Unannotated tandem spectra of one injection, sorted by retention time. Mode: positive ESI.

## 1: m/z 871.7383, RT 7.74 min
184.0729 / 167
686.6174 / 23
813.6891 / 999
871.7411 / 179

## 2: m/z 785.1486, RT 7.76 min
184.0727 / 179
264.2693 / 442
265.2715 / 471
266.2769 / 148
592.6021 / 77
602.6033 / 75
603.5927 / 406
604.5959 / 999
605.6038 / 490
606.6106 / 142
622.6166 / 590
623.6202 / 474
643.5959 / 141
644.6071 / 94

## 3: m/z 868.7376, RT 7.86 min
59.0630 / 30
264.2681 / 42
612.6068 / 39
630.6191 / 146
648.6268 / 25
792.6750 / 338
810.6871 / 82
865.9618 / 8
868.7367 / 999

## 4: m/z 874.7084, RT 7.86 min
184.0732 / 31
689.6458 / 999
816.6519 / 289

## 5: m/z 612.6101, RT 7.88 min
264.2683 / 432
313.2745 / 280
339.2898 / 300
577.5185 / 629
594.5944 / 38
595.5237 / 42
595.5476 / 23
612.6027 / 999

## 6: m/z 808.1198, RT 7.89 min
262.2540 / 392
264.2702 / 123
280.2612 / 62
366.3700 / 86
384.3849 / 76
390.2734 / 124
419.3503 / 276
616.6080 / 110
628.5983 / 999
630.6136 / 76
646.6044 / 234
646.6291 / 196
667.6076 / 410
790.6639 / 152

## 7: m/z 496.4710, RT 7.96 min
280.3041 / 18
282.3145 / 13
285.3008 / 9
296.3356 / 18
298.3145 / 7
338.3440 / 38
348.3262 / 6
352.3882 / 11
366.3409 / 44
384.3500 / 167
450.4870 / 15
478.4669 / 7
478.4865 / 14
496.4732 / 999

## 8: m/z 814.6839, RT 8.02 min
184.0727 / 217
185.0757 / 33
264.2690 / 89
604.6043 / 45
616.6053 / 235
618.6149 / 31
632.6357 / 52
633.6389 / 112
634.6312 / 515
650.6442 / 71
651.6520 / 175
652.6533 / 554
796.6707 / 699
814.6922 / 999

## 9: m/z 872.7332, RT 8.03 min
184.0715 / 29
634.6303 / 22
651.6498 / 31
652.6436 / 31
687.6297 / 999
796.6664 / 23
814.6940 / 82

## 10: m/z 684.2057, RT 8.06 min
147.0626 / 15
207.0305 / 24
221.0825 / 31
267.0005 / 15
281.0515 / 33
324.9834 / 11
341.0184 / 160
355.0698 / 86
400.9847 / 14
429.0904 / 243
489.0600 / 13
667.4648 / 9
667.5250 / 10
684.2043 / 999

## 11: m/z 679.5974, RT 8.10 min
59.0632 / 330
379.2860 / 171
380.2909 / 179
381.3023 / 478
382.3043 / 547
407.3035 / 148
407.3251 / 262
408.3193 / 660
573.4944 / 164
574.4932 / 999
602.5175 / 149
643.6436 / 104
661.6402 / 255
662.5297 / 163

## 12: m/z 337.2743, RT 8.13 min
57.0375 / 22
59.0622 / 697
59.0917 / 21
67.0581 / 29
81.0688 / 20
95.0839 / 27
123.1206 / 39
133.1036 / 23
163.1528 / 20
211.1567 / 23
254.1624 / 25
263.2398 / 77
279.1007 / 40
337.2759 / 999

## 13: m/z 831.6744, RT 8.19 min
184.0722 / 75
264.2682 / 53
265.2708 / 67
631.6233 / 87
632.6259 / 95
633.6298 / 194
649.6320 / 88
650.6359 / 110
651.6417 / 238
669.6531 / 44
811.6859 / 43
812.6890 / 35
813.6934 / 999
831.6850 / 868

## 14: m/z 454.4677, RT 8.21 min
58.0675 / 31
300.3206 / 45
336.3627 / 90
338.3745 / 119
352.3905 / 70
354.3589 / 29
354.3744 / 79
366.3621 / 17
380.3882 / 615
398.3952 / 161
413.2636 / 47
436.4373 / 14
436.4740 / 35
454.4615 / 999

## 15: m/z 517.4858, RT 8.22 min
81.0768 / 14
338.3735 / 332
339.3767 / 507
499.5356 / 68
517.4792 / 999

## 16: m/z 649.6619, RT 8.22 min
252.2689 / 122
253.2718 / 98
264.2686 / 599
265.2719 / 490
282.2795 / 82
283.2847 / 59
384.3868 / 31
385.3909 / 47
618.6170 / 22
619.6226 / 311
631.6243 / 999

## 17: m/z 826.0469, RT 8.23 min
262.2505 / 127
263.2540 / 84
264.2661 / 35
276.2670 / 26
627.6260 / 133
644.6382 / 98
645.6407 / 324
663.6469 / 43
664.6616 / 57
766.6003 / 40
807.6896 / 999
807.7545 / 32
808.7153 / 37
815.7139 / 33

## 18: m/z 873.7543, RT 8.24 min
184.0728 / 138
354.4132 / 24
688.6373 / 40
815.7029 / 999
873.7510 / 199

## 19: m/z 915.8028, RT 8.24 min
88.1115 / 25
184.0750 / 50
354.4124 / 43
558.3574 / 26
630.6076 / 35
630.6294 / 23
648.6269 / 100
810.6476 / 49
810.6850 / 235
815.6970 / 129
828.7026 / 30
857.6810 / 587
857.7567 / 25
915.7972 / 999

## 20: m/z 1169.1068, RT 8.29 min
184.0727 / 47
354.4108 / 223
355.4137 / 225
356.4164 / 93
796.6960 / 22
797.7025 / 22
814.7130 / 22
815.7048 / 999
1169.1105 / 808

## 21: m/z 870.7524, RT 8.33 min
59.0631 / 93
124.9998 / 33
184.0731 / 859
264.2688 / 115
614.6259 / 109
632.6365 / 449
650.6453 / 74
794.6904 / 999
812.7009 / 301
867.9302 / 99

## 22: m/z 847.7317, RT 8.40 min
184.0733 / 803
185.0760 / 300
186.0771 / 179
650.6461 / 380
661.6104 / 52
662.6186 / 554
668.6561 / 999
830.7112 / 992

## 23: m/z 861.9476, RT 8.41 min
184.0736 / 21
354.4101 / 999
508.5456 / 32
662.6210 / 42
664.6512 / 33
676.6301 / 210
826.7088 / 186
844.7195 / 106
861.9506 / 300

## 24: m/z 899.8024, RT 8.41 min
184.0735 / 200
185.0758 / 88
264.2680 / 78
508.5439 / 153
509.5518 / 228
598.5295 / 106
614.6191 / 80
632.6297 / 374
714.6444 / 369
780.6176 / 113
794.6898 / 982
812.7038 / 575
839.7004 / 999
841.7247 / 138

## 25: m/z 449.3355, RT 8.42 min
59.0620 / 662
336.2083 / 14
355.4168 / 100
419.3291 / 47
428.8411 / 243
449.3366 / 999

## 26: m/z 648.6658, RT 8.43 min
252.2693 / 86
264.2686 / 512
282.2798 / 138
600.6108 / 62
612.6099 / 239
630.6193 / 999

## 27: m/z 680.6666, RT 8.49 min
263.2369 / 32
381.2987 / 95
383.3166 / 302
407.3177 / 411
409.3320 / 117
439.2032 / 47
495.2678 / 201
551.3278 / 249
575.5046 / 501
607.3929 / 308
662.6552 / 36
663.4557 / 999
680.6656 / 153

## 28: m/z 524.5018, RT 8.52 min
282.3171 / 45
308.3289 / 20
324.3651 / 17
354.3986 / 19
366.3708 / 56
394.3691 / 63
412.3809 / 187
478.5335 / 336
506.3704 / 14
506.5154 / 34
506.5402 / 83
507.5304 / 21
522.9241 / 18
524.5068 / 999

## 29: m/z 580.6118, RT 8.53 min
59.0622 / 46
268.2976 / 55
284.3005 / 23
286.3042 / 11
301.1399 / 115
302.1459 / 80
312.3226 / 24
522.5646 / 333
545.5590 / 13
548.5798 / 64
562.5901 / 78
562.6199 / 21
563.5680 / 20
580.6072 / 999

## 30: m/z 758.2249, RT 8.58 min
184.0733 / 31
207.0296 / 13
221.0824 / 23
281.0518 / 117
339.2892 / 21
341.0190 / 60
355.0724 / 49
367.3213 / 13
415.0385 / 41
420.3265 / 14
429.0920 / 65
503.1074 / 77
617.5947 / 19
758.2260 / 999

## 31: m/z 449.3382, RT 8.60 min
59.0629 / 564
321.2116 / 41
322.2116 / 20
355.3959 / 23
355.4198 / 12
438.5053 / 73
449.3376 / 999

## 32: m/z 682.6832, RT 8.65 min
496.2710 / 95
497.2722 / 84
552.3433 / 93
553.3372 / 193
577.5137 / 21
595.6202 / 26
608.3991 / 84
609.3993 / 306
619.6024 / 32
664.6648 / 71
665.4579 / 999
682.6835 / 579

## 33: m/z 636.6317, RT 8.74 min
250.2537 / 43
252.2671 / 25
264.2676 / 297
282.2781 / 78
549.5864 / 42
588.6035 / 48
600.6169 / 88
601.5388 / 23
618.6182 / 999
636.6384 / 553

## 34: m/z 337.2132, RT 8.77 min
59.0623 / 999
201.0455 / 35
254.1533 / 89
279.0931 / 62
295.2176 / 32
302.1635 / 43

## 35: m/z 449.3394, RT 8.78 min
59.0621 / 478
354.9388 / 46
449.3373 / 999

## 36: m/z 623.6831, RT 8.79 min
88.1125 / 142
536.5776 / 999
623.6819 / 324

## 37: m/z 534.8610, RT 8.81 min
57.0740 / 21
264.2714 / 117
268.3007 / 999
284.2975 / 98
296.3258 / 38
338.3846 / 51
506.5569 / 37
516.5312 / 125

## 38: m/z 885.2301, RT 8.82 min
184.0735 / 402
504.3466 / 78
591.4626 / 47
712.6134 / 65
713.6347 / 96
723.6888 / 50
836.6331 / 98
837.6268 / 192
872.7111 / 464
873.7168 / 999
874.6241 / 187
874.7136 / 963
875.6271 / 101
875.7213 / 482

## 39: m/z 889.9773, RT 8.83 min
354.4097 / 999
536.5746 / 44
689.6409 / 34
690.6476 / 114
704.6647 / 38
831.6738 / 56
854.7392 / 25
889.9815 / 427

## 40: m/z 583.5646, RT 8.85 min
95.0870 / 27
135.0822 / 32
151.1495 / 34
163.1098 / 59
239.2367 / 43
285.2342 / 23
285.2464 / 85
313.2728 / 969
538.5893 / 64
542.5914 / 129
551.5776 / 43
551.6008 / 86
565.5555 / 999
565.5796 / 306

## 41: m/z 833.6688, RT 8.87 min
689.6487 / 35
690.6490 / 175
691.6533 / 159
692.6552 / 899
833.6767 / 999

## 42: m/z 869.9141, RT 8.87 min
184.0718 / 318
685.6248 / 111
686.6121 / 179
711.6429 / 49
764.7085 / 999
810.6146 / 376
826.5497 / 42
826.5829 / 42
844.6744 / 51
844.7014 / 71
865.7242 / 60
866.6515 / 112
866.7215 / 49
867.6363 / 49

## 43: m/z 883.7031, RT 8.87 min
184.0726 / 122
689.6417 / 20
711.6304 / 82
835.6176 / 136
872.7129 / 999
873.7186 / 104
883.7010 / 265

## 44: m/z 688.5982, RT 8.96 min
149.0176 / 25
295.2188 / 25
298.3451 / 56
389.3015 / 29
393.2867 / 26
410.4747 / 48
452.5112 / 31
453.5283 / 38
573.4794 / 28
601.6104 / 29
653.5162 / 30
671.4973 / 103
671.5739 / 23
688.6080 / 999

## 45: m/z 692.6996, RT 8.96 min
59.0630 / 74
301.1389 / 64
302.1465 / 57
413.2685 / 128
414.2665 / 174
453.5107 / 24
577.5142 / 524
605.6426 / 19
634.6550 / 39
674.6554 / 20
674.7218 / 15
675.4860 / 17
675.6584 / 36
692.7057 / 999

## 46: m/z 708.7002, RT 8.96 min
59.0622 / 66
407.3155 / 238
409.3323 / 378
411.3470 / 227
435.3488 / 72
453.5278 / 22
575.5073 / 112
603.5372 / 439
632.6420 / 32
650.6448 / 97
690.6506 / 31
691.6255 / 21
691.7177 / 25
708.6943 / 999

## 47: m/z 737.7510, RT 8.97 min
88.1139 / 128
432.2839 / 56
448.2863 / 42
453.5292 / 53
579.5184 / 54
579.5397 / 89
594.3817 / 52
632.6183 / 86
632.6508 / 98
650.6487 / 342
679.6848 / 58
702.5797 / 213
720.5309 / 276
737.7536 / 999

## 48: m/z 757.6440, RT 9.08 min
59.0632 / 37
146.9779 / 9
184.0742 / 19
367.2390 / 15
478.5334 / 69
479.5414 / 109
559.5724 / 9
574.4916 / 11
601.5264 / 14
699.5990 / 10
739.6086 / 8
739.6287 / 24
739.7055 / 10
757.6470 / 999

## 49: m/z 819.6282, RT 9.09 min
184.0728 / 477
185.0770 / 125
429.2366 / 54
633.5717 / 51
633.5963 / 75
634.5917 / 999
662.6163 / 35
678.6681 / 46
732.5147 / 50
732.5505 / 42
732.7452 / 41
760.6121 / 86
761.5951 / 852
784.6453 / 37

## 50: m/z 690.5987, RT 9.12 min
282.3183 / 23
300.3271 / 33
412.4530 / 999

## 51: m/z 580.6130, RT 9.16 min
59.0627 / 44
282.3181 / 16
301.1422 / 387
302.1443 / 425
517.4614 / 21
522.5575 / 16
534.6001 / 38
548.5786 / 186
562.5955 / 13
563.5761 / 28
563.6168 / 10
580.6181 / 999

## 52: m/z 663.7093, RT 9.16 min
88.1129 / 41
327.0791 / 31
383.1402 / 66
439.2026 / 186
495.2672 / 704
551.3264 / 648
562.5999 / 29
576.6089 / 423
607.3891 / 999
663.7001 / 298

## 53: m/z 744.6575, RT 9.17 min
354.4098 / 228
466.5165 / 999
603.5364 / 105
629.5522 / 33

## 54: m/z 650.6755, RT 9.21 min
264.2723 / 156
282.3164 / 81
284.2944 / 76
312.3309 / 70
563.5858 / 79
564.5992 / 89
564.6222 / 97
592.6558 / 199
632.6395 / 999
633.6059 / 67
633.6494 / 163
640.6313 / 236
640.6447 / 122
648.5591 / 77

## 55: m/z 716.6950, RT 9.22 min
59.0623 / 167
360.3517 / 14
575.5229 / 7
601.5076 / 7
640.6271 / 43
699.5892 / 58
714.3807 / 6
714.4324 / 9
716.6948 / 999

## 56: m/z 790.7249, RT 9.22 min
184.0727 / 72
605.5513 / 999

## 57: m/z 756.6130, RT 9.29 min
264.2664 / 74
337.2434 / 753
397.2896 / 92
416.3111 / 111
478.5300 / 825
551.5161 / 70
573.4913 / 196
627.4886 / 68
683.5707 / 86
696.5898 / 999
697.4777 / 127
738.6336 / 178
739.6018 / 207
739.6316 / 392

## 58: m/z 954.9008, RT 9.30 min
184.0722 / 24
279.1630 / 39
564.6086 / 999
640.6272 / 46
641.6078 / 33
641.6401 / 103
676.6853 / 34
837.6972 / 25
894.6705 / 37
894.7122 / 50
896.7089 / 101

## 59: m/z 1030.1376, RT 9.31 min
184.0721 / 23
466.5358 / 999
480.5132 / 111
481.5224 / 91
592.6456 / 21
900.7687 / 43
995.7177 / 27
1012.8715 / 27
1030.1282 / 353

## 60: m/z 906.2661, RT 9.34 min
221.0822 / 36
281.0494 / 38
341.0215 / 49
355.0735 / 97
415.0278 / 20
429.0863 / 120
429.1198 / 19
503.1267 / 21
504.3398 / 19
651.1404 / 19
847.6390 / 24
900.7455 / 61
900.7750 / 27
906.2560 / 999

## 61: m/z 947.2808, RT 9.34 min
59.0625 / 71
354.4027 / 84
382.4384 / 160
382.4625 / 22
383.4347 / 58
383.4467 / 15
711.6546 / 40
884.5319 / 22
887.6262 / 44
922.7173 / 158
923.7255 / 90
947.2806 / 999

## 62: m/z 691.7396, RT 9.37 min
102.1275 / 31
301.1406 / 312
350.3472 / 20
411.9539 / 23
412.4636 / 23
413.2666 / 999
576.5021 / 21
590.6254 / 83
604.6426 / 237
656.6450 / 43
691.7348 / 288

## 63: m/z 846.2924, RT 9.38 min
184.0724 / 68
207.0316 / 57
221.0841 / 173
281.0518 / 64
295.1023 / 142
355.0717 / 19
369.1233 / 137
443.1381 / 26
567.5897 / 25
568.5948 / 21
661.6154 / 659
788.6047 / 19
829.2671 / 43
846.2958 / 999

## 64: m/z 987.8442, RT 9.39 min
184.0720 / 36
900.7427 / 999
987.8304 / 352

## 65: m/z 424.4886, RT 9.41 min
282.3249 / 11
284.3293 / 17
300.3273 / 341
328.3616 / 13
336.3719 / 8
340.3962 / 30
424.4870 / 999

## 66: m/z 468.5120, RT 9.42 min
62.0608 / 311
81.0720 / 50
177.1168 / 66
197.0796 / 93
198.0830 / 94
283.1794 / 168
380.3912 / 999
380.4293 / 65
397.4138 / 232
450.3141 / 47
451.3585 / 71
451.4375 / 71
451.4601 / 552
451.5034 / 71

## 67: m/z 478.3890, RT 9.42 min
88.1127 / 999
478.3941 / 835

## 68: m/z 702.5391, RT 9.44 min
184.0775 / 19
312.3654 / 28
313.2732 / 97
339.2912 / 246
350.3377 / 17
364.2629 / 100
390.2886 / 28
406.3963 / 24
419.2563 / 26
561.5240 / 75
606.6433 / 39
644.6508 / 23
684.6917 / 31
702.5479 / 999

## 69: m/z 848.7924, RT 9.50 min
184.0727 / 9
480.5508 / 15
661.6089 / 11
662.6260 / 18
663.6236 / 103
676.5256 / 8
747.7163 / 17
761.6021 / 6
802.6877 / 6
846.0839 / 8
848.7950 / 999

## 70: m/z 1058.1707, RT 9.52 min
480.5495 / 999
481.5559 / 120
482.5539 / 42
1058.1675 / 339

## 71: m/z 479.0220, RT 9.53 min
71.0921 / 21
88.1121 / 999
89.1155 / 157
358.9510 / 24

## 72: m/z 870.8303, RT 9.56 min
184.0724 / 25
480.5513 / 999
592.6392 / 125
870.8246 / 76

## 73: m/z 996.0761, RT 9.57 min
264.2684 / 60
265.2708 / 24
480.5523 / 109
548.5419 / 22
549.5451 / 33
559.5674 / 23
576.5729 / 42
577.5786 / 54
977.8620 / 999
996.0788 / 94

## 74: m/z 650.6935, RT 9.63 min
59.0634 / 147
592.6425 / 999
650.6947 / 759

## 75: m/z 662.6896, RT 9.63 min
71.0629 / 174
341.3094 / 112
354.3651 / 93
383.4498 / 206
384.4510 / 201
592.6469 / 999
594.6516 / 94
604.6216 / 107
604.6439 / 287
607.3918 / 95
644.6169 / 112
644.6570 / 98
644.6827 / 222
645.6415 / 119

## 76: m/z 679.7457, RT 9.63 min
88.1132 / 111
592.6405 / 999
679.7462 / 278

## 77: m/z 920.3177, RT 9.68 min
221.0865 / 152
295.1062 / 123
369.1201 / 129
439.3921 / 44
467.3743 / 81
491.3764 / 104
493.3886 / 44
575.5041 / 201
603.5416 / 62
735.6307 / 62
764.6305 / 45
764.6586 / 45
775.6628 / 96
920.3132 / 999

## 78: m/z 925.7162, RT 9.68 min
656.5033 / 32
740.5903 / 57
740.6274 / 35
764.7070 / 150
769.5914 / 400
778.7001 / 31
779.6164 / 33
780.6259 / 110
781.6288 / 39
813.5801 / 27
820.7684 / 999
825.6227 / 132
867.6799 / 26
879.7042 / 80

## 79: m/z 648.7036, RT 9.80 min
252.2652 / 9
264.2691 / 81
282.2807 / 10
312.3277 / 12
564.6024 / 8
590.6270 / 32
592.6031 / 50
602.6652 / 14
612.6178 / 16
618.6161 / 13
630.6186 / 184
631.6476 / 14
646.6321 / 9
648.6967 / 999

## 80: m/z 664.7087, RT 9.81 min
59.0626 / 30
284.2934 / 57
440.2156 / 32
495.2708 / 56
496.2738 / 107
551.3322 / 25
552.3365 / 114
606.6586 / 501
608.3981 / 166
629.6647 / 41
646.6296 / 35
647.5627 / 20
647.6666 / 47
664.7077 / 999

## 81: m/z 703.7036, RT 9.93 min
145.0141 / 47
184.0750 / 71
339.2933 / 65
340.2935 / 70
390.2861 / 45
406.4069 / 72
415.3090 / 64
416.3068 / 160
508.5726 / 195
508.5987 / 58
509.5816 / 174
605.5511 / 67
620.6497 / 43
686.6072 / 999

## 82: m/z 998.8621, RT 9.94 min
313.2752 / 325
339.2924 / 89
341.3116 / 71
409.2916 / 78
427.3135 / 330
429.3413 / 60
468.5020 / 283
505.4105 / 65
508.5837 / 520
535.5152 / 101
537.5237 / 999
555.5345 / 159
555.5528 / 326
850.6945 / 85

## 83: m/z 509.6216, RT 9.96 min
57.0726 / 53
256.2998 / 234
257.3036 / 298
284.3314 / 271
285.3347 / 313
507.9647 / 999

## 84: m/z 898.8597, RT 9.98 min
508.5837 / 999
599.5061 / 60
600.5087 / 176
601.5151 / 200
881.7565 / 131

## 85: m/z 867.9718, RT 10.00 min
293.2247 / 290
506.5652 / 326
508.5748 / 373
509.5928 / 561
523.4648 / 999
523.4901 / 497
563.8019 / 344
564.8004 / 873
565.8051 / 402
611.8950 / 299
612.8925 / 837
623.4753 / 362
808.5723 / 687
850.7527 / 493

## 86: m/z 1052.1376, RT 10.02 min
184.0714 / 29
264.2676 / 65
265.2715 / 26
508.5821 / 983
605.5978 / 27
607.6195 / 21
615.6278 / 39
624.6286 / 30
625.6305 / 57
632.6318 / 57
633.6354 / 96
651.6561 / 26
1033.9240 / 955
1052.1367 / 999

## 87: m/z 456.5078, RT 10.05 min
284.3224 / 23
300.3247 / 310
301.3298 / 979
302.3315 / 899
329.3731 / 20
330.3692 / 25
357.3894 / 90
358.3960 / 123
456.5028 / 999

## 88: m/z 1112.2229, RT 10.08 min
508.5820 / 999
534.6012 / 196
632.6431 / 33
666.6345 / 66
668.6466 / 66
1034.9402 / 43
1035.9056 / 40
1035.9390 / 41
1076.9042 / 55
1076.9532 / 150
1094.8979 / 32
1094.9644 / 241
1095.9584 / 50
1112.2281 / 245

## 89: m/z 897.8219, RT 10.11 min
574.4858 / 98
575.5052 / 564
576.5085 / 999
597.4869 / 265
598.4923 / 499
599.5048 / 426
600.5075 / 835
601.5206 / 195
602.5234 / 381
624.5078 / 176
625.5197 / 132
626.5244 / 289
862.7391 / 79
880.7495 / 929

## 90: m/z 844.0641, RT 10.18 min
59.0635 / 80
184.0736 / 999
534.6032 / 181
547.4757 / 365
551.6074 / 245
565.6075 / 420
565.6476 / 371
573.4456 / 125
659.6029 / 134
689.6442 / 342
825.6796 / 299
825.8135 / 75
825.8500 / 801

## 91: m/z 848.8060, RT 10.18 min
547.4736 / 102
548.4770 / 287
549.4837 / 451
550.4926 / 571
551.4962 / 597
552.5038 / 73
573.4897 / 204
574.4932 / 714
575.4976 / 999
576.5077 / 779
577.5109 / 906
602.5220 / 151
603.5269 / 213
831.7383 / 269

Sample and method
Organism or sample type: Mus musculus
Study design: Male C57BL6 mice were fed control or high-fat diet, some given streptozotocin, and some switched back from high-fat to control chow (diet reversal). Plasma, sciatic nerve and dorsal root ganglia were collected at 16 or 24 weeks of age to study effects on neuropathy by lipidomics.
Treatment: high-fat diet, diet reversed to control
Material: sciatic nerve
Time: 24 weeks of age
Strain: C57BL/6
Title: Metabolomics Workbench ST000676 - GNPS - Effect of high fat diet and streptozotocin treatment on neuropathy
